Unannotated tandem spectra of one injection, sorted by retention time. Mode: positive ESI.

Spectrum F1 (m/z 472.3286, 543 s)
strong (>30%): 116.9820 153.0401 224.9594 271.1251 343.0846 350.1428 355.1209 411.2184 439.2788 472.3292

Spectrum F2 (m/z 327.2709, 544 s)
strong (>30%): 77.0058 95.0163 327.2696
medium (5-30%): 83.0870 92.9416 111.0013 137.0611 286.0939 287.1660 310.0312

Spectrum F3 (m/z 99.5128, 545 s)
strong (>30%): 97.0101
medium (5-30%): 77.9992 78.9994 84.9968 87.0014 88.0047 88.0231 96.0076 97.0296 98.0061

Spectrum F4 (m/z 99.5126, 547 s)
strong (>30%): 87.0033 88.0044 97.0099
medium (5-30%): 79.0003 83.9983 84.9963 94.0305 96.0096 97.0322 97.0792

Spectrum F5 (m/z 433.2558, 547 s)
strong (>30%): 433.2572
medium (5-30%): 156.9866 167.9694 205.0792 312.8037 362.0417 365.1531
weak (<5%): 103.0540 231.0646 268.9013

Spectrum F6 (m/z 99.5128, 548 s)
strong (>30%): 87.0054 97.0112
medium (5-30%): 88.0053 89.0046 93.0033 96.0073 98.0085

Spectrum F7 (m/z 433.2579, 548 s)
strong (>30%): 311.2926 433.2580
medium (5-30%): 199.0680 235.1449 320.2215 332.1411 387.0091 390.9017 398.2027 411.0688

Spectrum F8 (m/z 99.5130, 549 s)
strong (>30%): 87.0031 88.0049 96.0096 97.0092 98.0059
medium (5-30%): 77.9736 79.0175 82.9940 89.0008 93.9992

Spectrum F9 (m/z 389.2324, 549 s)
strong (>30%): 389.2349
medium (5-30%): 97.0668 97.1043 178.0169 212.9564 224.0704 331.9895 334.9046 343.0876 354.8317

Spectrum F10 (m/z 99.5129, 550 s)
strong (>30%): 97.0093
medium (5-30%): 79.9991 82.9956 87.0034 88.0051 89.0010 96.0101 97.0304 98.0070

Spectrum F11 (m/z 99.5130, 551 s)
strong (>30%): 87.0042 88.0050 96.0090 97.0105
medium (5-30%): 78.9999 80.0016 84.9928 97.0284 98.0080

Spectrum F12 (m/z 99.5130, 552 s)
strong (>30%): 88.0056 97.0100
medium (5-30%): 79.0014 80.0087 80.9733 85.0251 87.0019 94.0005 97.0308 98.0069

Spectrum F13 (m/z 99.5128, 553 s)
strong (>30%): 87.0042 97.0111
medium (5-30%): 77.9999 78.9978 79.0143 88.0049 88.0251 89.0020 96.0112 98.0079

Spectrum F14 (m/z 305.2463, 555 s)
strong (>30%): 305.2491
medium (5-30%): 153.8669 171.9854 175.0348 210.0717 231.0474 265.0899 268.1137 283.0692 284.0227

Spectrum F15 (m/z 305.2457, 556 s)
strong (>30%): 305.2471
medium (5-30%): 91.0550 110.9615 114.0628 145.0150 153.0054 200.9958 210.0399 277.8876 292.9356

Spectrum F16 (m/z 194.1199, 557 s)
strong (>30%): 135.0432 194.1166
medium (5-30%): 98.9753 107.9290 114.9930 119.0840 131.9517 163.9779 184.1037 191.0967

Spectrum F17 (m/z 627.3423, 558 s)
strong (>30%): 625.3341
medium (5-30%): 569.2666 597.3400 624.3171 627.3464
weak (<5%): 525.2352 570.2697 598.3484 625.1965

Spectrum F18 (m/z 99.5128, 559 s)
strong (>30%): 88.0036 97.0093
medium (5-30%): 79.9969 88.0203 89.0041 93.0020 97.0301 98.0011

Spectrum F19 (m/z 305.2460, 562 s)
strong (>30%): 305.2436
medium (5-30%): 117.9813 122.9756 153.9397 156.8941 187.9930 196.9185 241.0939 255.9384 278.9601

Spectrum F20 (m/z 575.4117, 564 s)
strong (>30%): 575.4140
medium (5-30%): 83.0814 134.0900 175.1500 191.0218 205.0788 304.0778 414.1085 427.2087 429.2422

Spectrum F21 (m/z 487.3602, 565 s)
strong (>30%): 487.3608
medium (5-30%): 127.0795 129.0378 162.9207 186.0799 223.1234 280.8580 321.9698 325.9739 426.8201

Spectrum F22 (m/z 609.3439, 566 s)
strong (>30%): 609.3478
medium (5-30%): 115.0775 125.0965 134.9714 206.9365 220.9973 363.0630 383.2258 441.0062 504.9232

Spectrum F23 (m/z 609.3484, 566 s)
strong (>30%): 609.3517
medium (5-30%): 87.0429 247.2408 275.0954 327.1436 342.1809 350.9224 355.0808 468.4628 500.4312

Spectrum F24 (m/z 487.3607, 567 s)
strong (>30%): 487.3599
medium (5-30%): 81.0684 142.9637 147.0227 310.0826 419.2624 427.2447 435.9999 470.3072 485.1113

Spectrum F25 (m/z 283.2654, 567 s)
strong (>30%): 281.2521 283.2645
medium (5-30%): 84.9542 147.0470 169.1550 193.8754 215.0275 215.8868 216.1219 264.8696

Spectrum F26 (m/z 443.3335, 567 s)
strong (>30%): 443.3372
medium (5-30%): 99.0426 139.0738 158.9656 177.0706 290.8047 337.1980 381.1231 391.8315 401.2719

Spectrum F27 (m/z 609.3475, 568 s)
strong (>30%): 609.3564
medium (5-30%): 102.0665 142.0242 143.0171 181.0825 255.9192 335.1626 376.9745 378.9377 569.5314

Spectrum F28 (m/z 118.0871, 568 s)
strong (>30%): 118.0868
medium (5-30%): 76.9339
weak (<5%): 76.9218 77.0089 90.0050 104.9405 107.0189

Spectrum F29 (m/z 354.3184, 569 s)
strong (>30%): 99.0658 131.0880 209.0755 331.3028
medium (5-30%): 95.0170 111.1134 200.9787 256.9128 313.2957 321.2561

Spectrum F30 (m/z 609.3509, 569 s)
strong (>30%): 609.3519
medium (5-30%): 125.0325 245.1219 249.1023 344.7340 379.1844 391.3385 479.3298 563.3818 607.4116

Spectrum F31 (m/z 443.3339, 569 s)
strong (>30%): 443.3346
medium (5-30%): 130.9404 154.9335 161.0059 179.0124 227.1858 287.1691 331.1952 383.0368 431.3032

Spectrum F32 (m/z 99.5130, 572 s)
strong (>30%): 78.9993 88.0034 97.0102
medium (5-30%): 87.0065 88.1257 89.0029 96.0114 97.8671 98.0029

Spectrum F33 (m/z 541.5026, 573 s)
strong (>30%): 375.1691 541.5035
medium (5-30%): 165.0105 263.0599 293.2636 319.1119 321.2755 426.3276 507.5014 509.4839

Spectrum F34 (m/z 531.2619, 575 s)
strong (>30%): 531.2612
medium (5-30%): 319.1121 375.1703 487.3022
weak (<5%): 263.0467 376.1712 417.1974 431.2315 488.3030 516.2308

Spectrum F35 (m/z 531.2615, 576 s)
strong (>30%): 531.2615
medium (5-30%): 263.0463 319.1125 375.1721 431.2284 487.2991 488.2990
weak (<5%): 407.0494 432.2437 449.2658

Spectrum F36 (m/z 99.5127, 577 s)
strong (>30%): 88.0046 97.0114
medium (5-30%): 78.9998 87.0036 91.0681 93.0018

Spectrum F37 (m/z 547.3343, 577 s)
strong (>30%): 263.0471 319.1092 375.1724 431.2358 487.2982
medium (5-30%): 264.0480 376.1764 432.2386 488.2986 509.2808

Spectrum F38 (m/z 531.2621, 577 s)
strong (>30%): 319.1080 375.1687 487.3013 488.3024 531.2623
medium (5-30%): 263.0467 376.1739 431.2308 432.2424 515.2358

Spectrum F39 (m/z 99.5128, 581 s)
strong (>30%): 87.0038 88.0058 97.0098 98.0080
medium (5-30%): 78.0027 83.9973 90.9488 96.0066 97.1139

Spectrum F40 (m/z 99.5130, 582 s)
strong (>30%): 97.0098
medium (5-30%): 79.0015 83.9967 87.0064 88.0038 88.0204 88.0413 89.0014 97.0772 98.0106

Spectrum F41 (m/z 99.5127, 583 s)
strong (>30%): 87.0040 88.0044 97.0111
medium (5-30%): 82.9338 89.0024 97.9892 98.0095

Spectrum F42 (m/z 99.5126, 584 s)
strong (>30%): 78.9998 97.0100
medium (5-30%): 76.0190 83.0847 83.9955 84.9945 87.0016 88.0028 98.0011

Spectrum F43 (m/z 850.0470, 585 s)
strong (>30%): 808.0006
medium (5-30%): 175.9885 184.0731 227.9250 228.9159 246.9212 351.1699 563.9720 710.3026 808.9932

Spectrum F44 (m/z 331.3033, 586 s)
strong (>30%): 331.3036
medium (5-30%): 77.0058 79.0219 113.0801 129.0598 147.0829 165.0678 263.0240 313.2719 329.1591

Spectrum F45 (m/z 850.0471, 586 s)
strong (>30%): 807.9941
medium (5-30%): 184.0718 215.9805 245.9332 256.9633 531.2516 532.2717 716.2759 757.3410 809.0042

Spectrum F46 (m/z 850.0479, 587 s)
strong (>30%): 808.0016 808.9985
medium (5-30%): 194.8491 247.9379 360.3475 470.9351 675.9742 765.0084 809.9983 850.0515

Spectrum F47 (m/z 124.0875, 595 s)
strong (>30%): 124.0887
medium (5-30%): 83.0599 96.0444 102.9561 116.9733 121.0080

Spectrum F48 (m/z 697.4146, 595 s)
strong (>30%): 697.4112
medium (5-30%): 139.0056 157.1012 213.0799 231.0221 257.1066 271.1505 331.2590 444.7137 658.0668

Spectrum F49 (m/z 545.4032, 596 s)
strong (>30%): 545.4061
medium (5-30%): 119.0894 149.1371 263.0472 329.2157 375.1729 482.9906 487.3135 488.2875 525.4062

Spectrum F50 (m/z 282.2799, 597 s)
strong (>30%): 282.2831
medium (5-30%): 109.1017 114.0932 115.9658 125.0979 135.1165 141.9829 205.1983 247.2371 265.2540

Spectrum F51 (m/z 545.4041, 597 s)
strong (>30%): 545.4028
medium (5-30%): 127.0399 236.0499 245.1441 263.0500 295.8449 373.1526 376.1801 487.2925 524.4026

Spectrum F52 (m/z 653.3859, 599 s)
strong (>30%): 124.0830 128.0304 141.1651 267.1233 285.2710 379.1859 503.3993 558.5285 614.2258 628.6418

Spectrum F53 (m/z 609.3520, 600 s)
strong (>30%): 212.0973 213.1044 221.0784 233.0624 253.8517 470.7492 507.9707 535.9665 541.7111 565.2021

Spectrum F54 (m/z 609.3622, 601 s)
strong (>30%): 83.0856 97.0672 119.0159 140.9950 255.1173 266.9189 279.8373 329.1458 352.8845 397.1476

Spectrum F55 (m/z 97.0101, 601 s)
strong (>30%): 78.9856 79.0001 79.0225 85.0256 88.0062 89.0029 97.0085

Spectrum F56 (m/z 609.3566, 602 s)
strong (>30%): 609.3618
medium (5-30%): 89.0615 115.9640 211.1380 223.0609 289.0932 300.0185 439.6708 501.2649 595.0117

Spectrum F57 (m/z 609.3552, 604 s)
strong (>30%): 609.3574
medium (5-30%): 172.0170 178.0165 197.0773 199.8849 214.0245 214.0480 309.2817 374.9378 438.8719

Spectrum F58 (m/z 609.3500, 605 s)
strong (>30%): 609.3473
medium (5-30%): 89.0588 139.0359 183.0989 235.2061 248.1140 425.2387 518.7380 527.2550 607.3237

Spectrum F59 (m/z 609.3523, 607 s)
strong (>30%): 609.3544
medium (5-30%): 85.1035 172.0667 176.9069 307.2265 355.0749 356.9973 480.1117 531.2198 563.3389

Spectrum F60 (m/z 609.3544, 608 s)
strong (>30%): 609.3532
medium (5-30%): 139.0741 147.0645 200.0657 275.1702 292.9102 307.2608 355.0857 532.0443 607.3814

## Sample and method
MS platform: maXis 4G
Run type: blank
Study: Nobel twin study blood plasma
